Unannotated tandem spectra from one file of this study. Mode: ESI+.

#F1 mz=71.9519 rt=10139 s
Peak m/z   Height (%)
=====================
42.035     47
44.050     21
44.056     13
55.054     24
55.934     33
55.957     11
56.049     24
57.058     63
58.919     2
70.064     9
71.952     100

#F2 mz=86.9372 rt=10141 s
Peak m/z   Height (%)
=====================
42.967     4
44.050     42
53.940     58
55.934     32
56.942     43
56.964     2
58.065     37
69.934     100
70.941     42

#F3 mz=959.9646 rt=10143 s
Peak m/z   Height (%)
=====================
395.864    4
856.536    12
941.473    14
959.965    100

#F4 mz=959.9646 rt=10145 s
Peak m/z   Height (%)
=====================
347.917    23
625.363    2
813.893    20
823.775    2
959.964    100

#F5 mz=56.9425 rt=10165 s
Peak m/z   Height (%)
=====================
55.935     100
56.942     25
56.965     17

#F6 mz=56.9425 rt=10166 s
Peak m/z   Height (%)
=====================
55.935     100
56.942     27
56.965     13
57.054     1

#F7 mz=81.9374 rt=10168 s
Peak m/z   Height (%)
=====================
66.041     34
79.053     100

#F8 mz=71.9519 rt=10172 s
Peak m/z   Height (%)
=====================
41.039     14
42.035     10
42.105     2
44.013     10
44.049     27
55.052     25
55.934     38
55.956     3
56.048     11
57.058     81
71.952     100

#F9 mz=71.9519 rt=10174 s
Peak m/z   Height (%)
=====================
42.034     16
44.051     20
44.264     1
45.014     7
55.054     40
55.934     30
55.957     59
55.987     2
56.048     15
57.057     24
71.952     100

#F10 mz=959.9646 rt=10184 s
Peak m/z   Height (%)
=====================
157.752    15
199.392    32
953.919    21
959.962    100

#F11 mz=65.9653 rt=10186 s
Peak m/z   Height (%)
=====================
56.965     5
58.388     1
65.966     100

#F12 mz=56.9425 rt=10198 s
Peak m/z   Height (%)
=====================
55.935     100
56.942     34
56.965     18

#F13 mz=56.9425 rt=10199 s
Peak m/z   Height (%)
=====================
55.935     100
56.050     1
56.943     24
56.965     22

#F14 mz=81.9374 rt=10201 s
Peak m/z   Height (%)
=====================
40.987     100
53.038     9
53.941     18
55.934     35

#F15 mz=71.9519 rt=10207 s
Peak m/z   Height (%)
=====================
40.079     5
44.049     74
55.054     50
55.934     100
55.954     8
55.980     5
57.057     45
71.952     97

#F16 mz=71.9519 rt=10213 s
Peak m/z   Height (%)
=====================
42.034     39
44.050     31
55.054     26
55.935     62
55.955     28
56.049     13
56.394     2
56.964     8
57.058     72
70.065     15
71.952     100

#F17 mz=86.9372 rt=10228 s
Peak m/z   Height (%)
=====================
53.939     28
55.933     16
56.943     39
56.972     2
57.057     48
58.971     51
69.934     75
70.942     100

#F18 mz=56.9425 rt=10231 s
Peak m/z   Height (%)
=====================
54.938     6
56.942     100

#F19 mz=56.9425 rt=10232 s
Peak m/z   Height (%)
=====================
41.038     8
56.942     100

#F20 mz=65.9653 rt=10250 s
Peak m/z   Height (%)
=====================
51.940     10
56.964     3
63.023     4
65.965     100

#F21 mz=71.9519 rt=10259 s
Peak m/z   Height (%)
=====================
41.027     19
42.035     17
53.040     66
55.054     20
55.935     67
55.957     15
56.050     15
56.069     5
57.058     91
57.550     3
71.952     100

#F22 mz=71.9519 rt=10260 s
Peak m/z   Height (%)
=====================
40.987     20
41.038     16
42.034     50
44.050     16
55.055     14
55.275     2
55.934     48
55.957     11
56.049     20
56.071     3
57.058     33
69.935     3
71.952     100

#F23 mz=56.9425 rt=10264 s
Peak m/z   Height (%)
=====================
42.035     6
56.942     100

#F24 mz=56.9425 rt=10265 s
Peak m/z   Height (%)
=====================
42.034     8
56.942     100

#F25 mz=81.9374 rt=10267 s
Peak m/z   Height (%)
=====================
40.987     100
41.020     2
53.038     50
55.933     39

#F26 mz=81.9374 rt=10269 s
Peak m/z   Height (%)
=====================
40.987     100

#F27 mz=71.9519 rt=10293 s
Peak m/z   Height (%)
=====================
40.224     6
42.033     69
44.049     65
55.053     22
55.936     23
55.958     7
56.050     100
57.057     99
70.066     21
71.952     85

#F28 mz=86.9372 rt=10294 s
Peak m/z   Height (%)
=====================
43.019     19
44.049     18
45.035     25
53.939     90
53.959     7
69.934     100
70.057     24
70.942     73

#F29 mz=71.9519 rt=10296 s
Peak m/z   Height (%)
=====================
42.034     54
43.953     20
44.050     50
55.054     10
55.210     4
55.248     2
55.934     51
55.956     6
56.050     34
57.057     34
57.207     2
71.952     100

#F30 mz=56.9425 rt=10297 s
Peak m/z   Height (%)
=====================
42.033     4
56.943     100

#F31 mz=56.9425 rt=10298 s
Peak m/z   Height (%)
=====================
55.935     100
55.969     1
56.049     1
56.942     33
56.965     21

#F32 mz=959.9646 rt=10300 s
Peak m/z   Height (%)
=====================
879.474    36
959.959    100

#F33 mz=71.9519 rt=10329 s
Peak m/z   Height (%)
=====================
40.419     2
42.035     47
44.050     65
55.055     20
55.935     28
56.047     5
57.059     34
71.952     100

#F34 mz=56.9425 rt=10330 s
Peak m/z   Height (%)
=====================
42.033     4
54.937     4
56.943     100

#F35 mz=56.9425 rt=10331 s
Peak m/z   Height (%)
=====================
42.034     3
56.942     100

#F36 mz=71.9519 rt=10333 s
Peak m/z   Height (%)
=====================
40.293     6
42.035     10
42.114     2
53.039     13
55.935     37
55.958     7
56.050     18
57.057     38
71.952     100

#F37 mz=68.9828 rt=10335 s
Peak m/z   Height (%)
=====================
42.033     100
49.987     19
55.934     42
65.965     43

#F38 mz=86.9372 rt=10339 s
Peak m/z   Height (%)
=====================
41.026     10
41.039     58
41.067     3
44.992     38
56.940     5
69.934     40
70.942     100

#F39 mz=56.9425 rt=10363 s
Peak m/z   Height (%)
=====================
41.027     4
42.033     4
56.942     100

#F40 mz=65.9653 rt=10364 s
Peak m/z   Height (%)
=====================
49.945     11
56.966     5
65.965     100

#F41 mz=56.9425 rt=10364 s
Peak m/z   Height (%)
=====================
55.935     100
55.967     1
56.942     32
56.965     17
57.059     2

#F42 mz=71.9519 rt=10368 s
Peak m/z   Height (%)
=====================
42.034     52
43.019     6
44.050     27
55.055     33
55.934     29
56.050     37
57.059     31
71.952     100

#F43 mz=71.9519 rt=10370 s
Peak m/z   Height (%)
=====================
40.213     3
42.034     27
44.050     33
55.054     89
55.084     12
55.935     38
55.956     15
56.051     9
57.059     96
70.066     20
71.952     100

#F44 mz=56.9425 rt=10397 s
Peak m/z   Height (%)
=====================
55.935     100
56.942     19
56.965     17

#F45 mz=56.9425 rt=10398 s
Peak m/z   Height (%)
=====================
42.033     6
56.942     100

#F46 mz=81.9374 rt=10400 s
Peak m/z   Height (%)
=====================
40.988     100
41.024     5
49.946     39
53.039     51
79.943     54
79.970     3
81.940     23

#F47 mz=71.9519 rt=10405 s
Peak m/z   Height (%)
=====================
41.038     17
42.034     19
44.012     2
44.049     30
55.055     7
55.934     23
55.957     10
56.050     34
56.373     3
57.059     21
57.092     3
57.136     2
71.952     100

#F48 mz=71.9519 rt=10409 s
Peak m/z   Height (%)
=====================
42.034     19
42.338     5
43.055     10
44.050     18
55.054     5
55.934     4
55.957     21
56.049     45
56.221     1
56.355     3
57.057     48
57.318     3
71.952     100

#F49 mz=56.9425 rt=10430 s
Peak m/z   Height (%)
=====================
42.033     2
56.942     100

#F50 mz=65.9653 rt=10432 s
Peak m/z   Height (%)
=====================
40.031     17
42.034     15
65.965     100

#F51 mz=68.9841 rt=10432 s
Peak m/z   Height (%)
=====================
41.037     100
55.934     81
68.987     25

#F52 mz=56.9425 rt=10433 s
Peak m/z   Height (%)
=====================
55.935     100
56.048     1
56.942     28
56.965     12

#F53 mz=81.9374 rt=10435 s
Peak m/z   Height (%)
=====================
40.986     100
53.939     3
79.942     13

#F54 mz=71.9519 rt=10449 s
Peak m/z   Height (%)
=====================
42.034     14
44.050     42
55.055     39
55.934     87
56.050     83
57.059     12
71.953     100

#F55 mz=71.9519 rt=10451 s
Peak m/z   Height (%)
=====================
41.039     2
42.034     15
44.149     2
55.055     35
55.086     1
55.314     3
55.935     17
55.957     24
56.048     1
57.058     39
71.953     100

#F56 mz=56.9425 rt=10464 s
Peak m/z   Height (%)
=====================
41.025     6
56.943     100

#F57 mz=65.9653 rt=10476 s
Peak m/z   Height (%)
=====================
56.963     3
65.965     100

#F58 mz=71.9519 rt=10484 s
Peak m/z   Height (%)
=====================
40.383     4
42.035     41
43.054     14
44.050     30
44.358     6
55.054     22
55.935     94
55.957     27
57.057     56
71.952     100

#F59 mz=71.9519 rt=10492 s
Peak m/z   Height (%)
=====================
42.034     100
43.031     3
44.050     19
55.054     32
55.936     88
55.957     10
57.057     75
70.065     20
71.952     85

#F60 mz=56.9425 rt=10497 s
Peak m/z   Height (%)
=====================
54.936     5
56.942     100

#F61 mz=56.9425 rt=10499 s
Peak m/z   Height (%)
=====================
42.033     3
56.942     100

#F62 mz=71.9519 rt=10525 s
Peak m/z   Height (%)
=====================
42.035     7
44.051     61
44.079     2
53.965     11
55.054     14
55.935     3
56.049     23
57.056     24
71.952     100

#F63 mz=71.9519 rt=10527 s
Peak m/z   Height (%)
=====================
40.108     1
41.039     6
42.034     51
55.055     34
55.935     40
55.955     2
56.049     22
56.074     1
57.058     52
71.952     100

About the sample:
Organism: Homo sapiens
Mass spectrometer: 6545 Q-TOF LC/MS
Study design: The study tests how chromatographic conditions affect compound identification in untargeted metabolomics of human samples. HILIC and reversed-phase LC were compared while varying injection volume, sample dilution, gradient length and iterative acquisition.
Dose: 20 uL injection
Title: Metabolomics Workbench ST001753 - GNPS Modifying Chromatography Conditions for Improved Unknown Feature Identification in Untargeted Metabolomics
